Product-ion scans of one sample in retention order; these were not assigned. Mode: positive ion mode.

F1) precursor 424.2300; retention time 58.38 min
162.0795:13 177.0665:48 189.0671:20 191.0816:14 260.8969:11 284.3395:11 353.2216:14 379.2387:36 380.2757:20 381.2141:13 392.2342:38 406.2502:100 407.2318:18

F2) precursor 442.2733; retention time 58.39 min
93.0453:5 300.1959:8 318.2063:100 320.2216:8 410.2439:12 442.2704:54

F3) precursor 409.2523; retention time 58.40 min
147.0558:3 161.0708:6 162.0750:1 170.0445:1 176.0704:1 206.1910:6 234.1848:4 266.1282:11 284.1997:3 335.1749:3 349.2265:1 359.2101:4 363.2414:3 364.2270:1 373.0742:1 377.2228:11 381.2548:12 391.2375:20 392.2212:4 394.2416:1 409.2485:100

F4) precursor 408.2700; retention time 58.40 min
161.0710:38 376.2379:38 390.2543:4 391.2383:2 393.2407:7 408.2648:100

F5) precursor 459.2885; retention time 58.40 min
84.0817:15 163.0503:54 177.0662:17 233.1901:100 264.1966:7 265.2146:14 313.2746:19 381.2177:6 409.2062:13 427.2622:8

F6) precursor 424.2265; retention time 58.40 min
57.0211:7 66.9125:7 69.9319:10 98.9496:7 116.1000:7 175.0512:10 177.0664:17 189.0665:14 191.0809:16 337.2271:9 367.1896:8 379.2381:15 380.2772:12 381.2183:10 392.2335:34 392.4440:10 406.2508:100 407.2345:13

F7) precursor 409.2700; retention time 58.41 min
147.0546:7 152.0339:6 161.0712:35 162.0745:7 176.0699:7 177.0655:6 181.1935:4 206.1902:31 234.1846:15 266.1292:47 284.1991:8 314.2112:6 335.1750:29 349.2248:23 359.2100:21 360.2210:5 363.2425:8 377.2253:70 381.2532:62 391.1914:5 391.2380:100 392.2222:9

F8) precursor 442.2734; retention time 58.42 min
300.1954:9 318.2063:100 320.2212:6 410.2433:15 442.2707:56

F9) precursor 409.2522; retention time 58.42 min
147.0550:1 152.0340:1 161.0716:7 162.0744:1 170.0443:2 176.0702:3 206.1900:6 234.1852:3 266.1285:11 284.1988:2 335.1729:4 349.2257:4 359.2096:6 360.2199:2 363.2411:1 364.2228:1 377.2274:12 381.2532:11 391.1907:1 391.2374:24 392.2207:2 409.2483:100

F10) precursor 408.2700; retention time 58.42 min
161.0711:31 175.0869:1 240.1131:3 246.1851:1 268.1082:2 376.2381:33 390.2544:3 391.2391:4 393.2400:6 408.2649:100

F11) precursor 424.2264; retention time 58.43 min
77.9791:10 83.0100:9 155.0821:12 177.0663:48 189.0655:20 191.0817:22 337.2253:13 379.2382:18 380.2776:23 383.3249:11 392.2337:58 406.2524:100 407.2324:20

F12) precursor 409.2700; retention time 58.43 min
147.0548:5 152.0349:4 161.0706:31 162.0742:18 170.0439:8 176.0702:20 177.0658:6 206.1905:30 234.1840:18 266.1285:51 284.1993:22 321.1582:5 335.1749:17 349.2245:17 350.7734:5 359.2119:13 360.2191:9 363.2420:8 377.2245:62 381.2522:54 391.2368:100 392.2199:24

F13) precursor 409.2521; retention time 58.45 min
147.0549:1 161.0709:8 162.0750:3 170.0449:1 175.0867:1 177.0661:2 206.1902:6 234.1842:3 266.1291:12 284.1988:1 314.2101:1 321.1586:1 335.1730:4 349.2259:3 359.2096:4 360.2187:2 363.2428:2 377.2217:14 381.2534:13 391.2378:20 392.2194:3 409.2483:100

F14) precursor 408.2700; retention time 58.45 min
161.0711:31 175.0867:3 376.2383:41 390.2547:2 391.2369:4 393.2416:7 408.2647:100

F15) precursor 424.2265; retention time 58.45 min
53.9652:6 87.0142:8 175.0510:13 177.0665:47 189.0318:10 189.0662:13 191.0806:12 265.0444:9 280.2385:8 353.2222:18 379.2384:11 380.2783:18 381.2145:15 392.2335:48 406.2508:100 407.2384:14

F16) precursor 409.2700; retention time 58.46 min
147.0549:10 161.0713:39 162.0742:20 170.0443:5 176.0708:6 177.0660:5 206.1902:31 234.1856:8 266.1290:54 284.1982:6 321.1588:9 335.1746:17 349.2246:18 359.2091:29 360.2147:5 363.2414:9 364.2282:7 377.2214:73 381.2535:60 391.2386:100 392.2215:9 394.2332:7

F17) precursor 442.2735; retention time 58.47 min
93.0454:4 300.1940:8 318.2063:100 320.2214:6 334.2006:5 410.2439:13 442.2706:58

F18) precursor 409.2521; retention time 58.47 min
147.0550:1 161.0712:8 162.0741:4 170.0440:2 176.0705:2 177.0656:2 206.1891:6 234.1847:4 266.1284:11 284.1989:2 321.1576:1 335.1731:5 342.2043:1 349.2257:3 359.2093:4 360.2189:2 363.2411:2 377.2242:15 381.2537:12 391.2381:19 392.2217:2 409.2481:100

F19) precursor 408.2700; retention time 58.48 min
161.0710:29 175.0868:4 376.2388:34 391.2390:4 393.2404:7 408.2650:100

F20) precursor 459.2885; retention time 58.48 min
84.0817:16 163.0502:50 177.0658:23 233.1901:100 265.2157:16 313.2742:27 409.2085:22

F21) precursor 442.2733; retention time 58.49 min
300.1958:7 318.2063:100 320.2204:7 334.2015:4 410.2439:13 442.2708:58

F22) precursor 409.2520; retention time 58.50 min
147.0548:3 161.0710:7 162.0742:5 170.0449:2 176.0706:2 177.0656:2 206.1900:4 234.1834:2 266.1281:8 284.2000:1 335.1726:4 349.2262:5 359.2084:4 360.2187:1 363.2410:1 364.2263:1 377.2271:11 381.2536:12 391.2376:19 392.2243:3 394.2284:1 409.2485:100

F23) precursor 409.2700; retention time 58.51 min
147.0560:7 161.0708:46 162.0748:8 170.0443:12 176.0702:10 206.1906:42 234.1844:23 266.1283:45 284.2001:11 321.1598:9 322.9175:6 335.1737:29 349.2259:29 359.2090:10 360.2187:10 363.2414:20 364.2259:9 377.2227:77 381.2530:87 391.2374:100 392.2174:20 394.2447:9

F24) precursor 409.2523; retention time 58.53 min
147.0549:1 161.0706:6 162.0745:4 176.0703:2 206.1906:6 234.1841:4 256.2075:1 266.1273:5 284.1977:1 321.1586:1 335.1733:4 349.2254:5 359.2091:5 360.2195:1 363.2456:1 377.2213:12 381.2534:13 391.1904:1 391.2372:21 392.2233:2 394.2390:1 409.2483:100

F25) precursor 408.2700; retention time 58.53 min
161.0709:32 175.0872:1 240.1127:1 268.1085:3 376.2383:32 391.2371:4 393.2408:7 408.2648:100

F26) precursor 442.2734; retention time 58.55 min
300.1948:9 318.2064:100 320.2218:8 334.2010:5 410.2435:12 442.2709:57

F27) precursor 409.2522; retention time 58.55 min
147.0555:2 152.0342:2 161.0712:8 162.0744:4 170.0452:2 176.0704:2 206.1896:7 234.1853:3 256.2038:1 266.1277:5 284.2001:2 304.1594:1 321.1559:1 335.1737:3 349.2256:2 359.2109:5 363.2402:2 377.2230:12 381.2539:14 391.2383:20 392.2230:2 409.2486:100

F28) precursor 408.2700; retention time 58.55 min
161.0711:32 175.0872:4 268.1084:2 376.2383:37 390.2565:2 391.2394:4 393.2402:7 408.2649:100

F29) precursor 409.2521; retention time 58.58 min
147.0552:1 152.0348:1 161.0711:6 162.0741:4 170.0439:1 176.0721:1 206.1893:6 234.1842:2 266.1278:4 278.2472:1 284.1998:4 335.1718:4 349.2253:4 359.2085:4 360.2188:2 363.2390:1 364.2260:2 377.2227:14 381.2532:12 391.2377:20 392.2192:2 409.2485:100

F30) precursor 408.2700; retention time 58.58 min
161.0712:33 175.0868:2 240.1133:2 376.2388:32 391.2367:2 393.2410:7 408.2652:100

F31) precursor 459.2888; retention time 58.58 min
84.0815:19 163.0504:50 175.0877:7 177.0658:16 233.1902:100 265.2165:15 313.2735:36 409.2123:8 427.2599:8

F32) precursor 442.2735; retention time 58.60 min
93.0454:4 300.1959:9 318.2065:100 320.2205:6 334.2014:7 410.2435:12 424.2591:4 442.2711:54

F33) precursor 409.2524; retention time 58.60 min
111.0953:1 161.0710:8 162.0746:2 170.0450:1 176.0696:2 177.0659:2 206.1911:7 234.1847:4 241.1174:1 266.1268:1 271.9514:1 284.2002:2 335.1729:4 349.2248:4 359.2083:5 363.2405:1 377.2237:12 381.2524:13 391.2375:22 392.2201:2 394.2408:1 409.2485:100

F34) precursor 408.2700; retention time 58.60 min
161.0710:32 240.1140:3 268.1069:2 376.2384:37 390.2534:2 391.2386:4 393.2404:7 408.2649:100

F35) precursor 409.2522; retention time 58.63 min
144.1331:1 147.0549:4 161.0712:7 162.0757:2 176.0690:1 206.1906:9 234.1846:4 253.0221:1 284.2003:2 334.1657:1 335.1739:1 349.2255:4 359.2082:5 363.2425:1 364.2262:2 377.2240:14 381.2525:13 391.2377:20 392.2271:2 394.2343:1 409.2486:100

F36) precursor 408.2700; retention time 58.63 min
161.0712:33 175.0865:2 240.1137:2 376.2384:37 390.2525:3 391.2343:2 393.2414:8 408.2649:100

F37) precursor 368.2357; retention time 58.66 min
323.2120:6 325.2284:12 351.2068:100

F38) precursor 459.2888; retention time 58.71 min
84.0816:15 163.0502:47 175.0872:7 177.0662:16 233.1901:100 265.2157:15 313.2737:26 409.2494:6 427.2602:7

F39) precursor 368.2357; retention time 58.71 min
323.2121:10 325.2263:11 351.2069:100

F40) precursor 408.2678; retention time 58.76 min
161.0711:28 376.2383:56 391.2382:4 393.2415:6 408.2651:100

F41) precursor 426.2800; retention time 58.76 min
79.0329:6 92.0504:11 161.0719:8 175.0864:13 177.0662:43 187.0508:8 189.8720:5 191.1796:12 198.0111:6 208.2069:9 219.0768:100 303.2066:10 310.7325:5 376.2376:7 394.2507:42 408.2193:9 408.2646:35 426.2832:84

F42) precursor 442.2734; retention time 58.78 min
300.1967:9 318.2066:100 320.2228:8 410.2437:15 442.2712:55

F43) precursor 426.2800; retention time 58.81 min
92.0507:8 161.0724:7 175.0877:24 176.0719:9 177.0667:35 187.0526:7 206.0873:7 208.2066:10 219.0767:91 234.1856:8 394.2509:31 408.2208:44 408.2729:14 426.2776:100

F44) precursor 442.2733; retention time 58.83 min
300.1957:6 318.2065:100 410.2432:12 442.2707:56

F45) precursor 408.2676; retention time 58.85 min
161.0711:31 240.1134:4 309.1960:3 376.2382:77 391.2376:4 393.2408:9 408.2647:100

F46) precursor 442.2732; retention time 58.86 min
300.1967:9 318.2065:100 410.2440:14 442.2714:58

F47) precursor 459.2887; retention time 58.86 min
84.0816:14 163.0504:50 175.0876:7 177.0662:16 233.1900:100 265.2159:15 313.2733:27 409.2509:7 427.2596:9

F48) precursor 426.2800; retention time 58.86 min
92.0505:13 121.1025:7 175.0868:14 177.0671:37 208.2080:9 219.0768:100 303.2064:10 376.2386:8 394.2503:28 405.7089:7 408.2246:26 408.2672:36

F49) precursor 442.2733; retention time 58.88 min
290.2131:4 300.1979:8 318.2066:100 320.2246:9 410.2431:15 442.2711:55

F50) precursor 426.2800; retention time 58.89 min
81.0005:6 88.0657:6 92.0508:11 153.9686:7 160.1491:6 161.0719:8 175.0874:13 177.0661:50 191.1811:11 208.2067:15 219.0767:100 234.1857:8 350.1192:8 365.7193:7 394.2494:42 408.2284:36 408.2681:39 426.2855:82

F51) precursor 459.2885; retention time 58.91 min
84.0817:12 163.0503:56 177.0657:20 233.1902:100 265.2159:13 313.2746:27 427.2602:9

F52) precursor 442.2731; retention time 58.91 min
300.1981:5 318.2063:100 320.2237:5 392.2350:5 410.2442:14 424.2608:5 442.2724:47

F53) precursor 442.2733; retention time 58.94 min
208.0856:5 300.1964:10 318.2065:100 320.2221:6 410.2473:19 442.2721:65

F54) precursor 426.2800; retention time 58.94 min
78.8818:7 83.9938:6 86.0963:6 107.0537:7 135.9219:7 175.0874:9 177.0670:34 191.1797:14 208.2062:14 219.0768:100 220.2336:7 303.2088:11 394.2507:33 408.2244:29 408.2669:47

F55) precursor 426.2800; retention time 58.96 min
54.9178:6 54.9511:7 92.0502:13 161.0717:8 175.0863:10 177.0667:37 187.0502:8 191.1801:8 207.2126:8 219.0769:84 234.1874:9 300.1966:11 303.2070:9 329.1809:8 376.2418:13 377.2257:8 394.2507:27 408.2216:15 408.2651:37 426.2831:100

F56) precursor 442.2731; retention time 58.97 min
53.9975:5 71.0555:5 133.1175:7 175.0870:7 234.1877:6 300.1995:8 318.2063:100 331.1068:7 386.6996:7 410.2466:12 442.2706:64

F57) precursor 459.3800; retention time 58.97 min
84.0816:22 163.0502:52 177.0662:18 233.1901:100 265.2163:18 313.2736:36 409.2495:4 427.2587:10

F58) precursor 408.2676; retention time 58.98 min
161.0710:31 376.2380:75 391.2375:4 393.2416:8 408.2651:100

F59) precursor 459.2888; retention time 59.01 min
84.0816:21 163.0504:47 177.0659:20 233.1902:100 265.2165:12 313.2737:28 409.2501:4 427.2610:13

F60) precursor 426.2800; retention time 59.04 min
70.9565:7 92.0508:12 157.2061:7 175.0877:11 177.0672:41 184.1375:7 187.0507:8 191.1809:10 219.0764:76 234.1891:8 300.1947:25 347.3506:9 354.6649:6 376.2404:13 394.2499:37 408.2700:55 426.2796:100

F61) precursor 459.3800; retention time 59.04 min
84.0815:25 129.1024:9 163.0503:51 175.0874:5 177.0657:18 233.1901:100 265.2169:13 313.2738:35 427.2615:5

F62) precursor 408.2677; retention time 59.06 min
161.0711:29 240.1131:4 309.1952:4 376.2384:76 391.2379:4 393.2390:7 408.2653:100

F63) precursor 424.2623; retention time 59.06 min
57.0346:14 175.0498:6 177.0663:35 189.0657:23 191.0823:30 199.0273:7 218.1256:6 320.2370:6 375.2083:8 379.2372:12 380.2772:24 392.2320:57 406.2492:100 407.2342:13 424.2664:70

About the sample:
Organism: Streptomyces coelicolor
MS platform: Diones UltiMate 3000
Preparation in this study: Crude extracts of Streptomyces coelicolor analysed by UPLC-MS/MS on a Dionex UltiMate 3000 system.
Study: Streptomyces data August 2019
Accession: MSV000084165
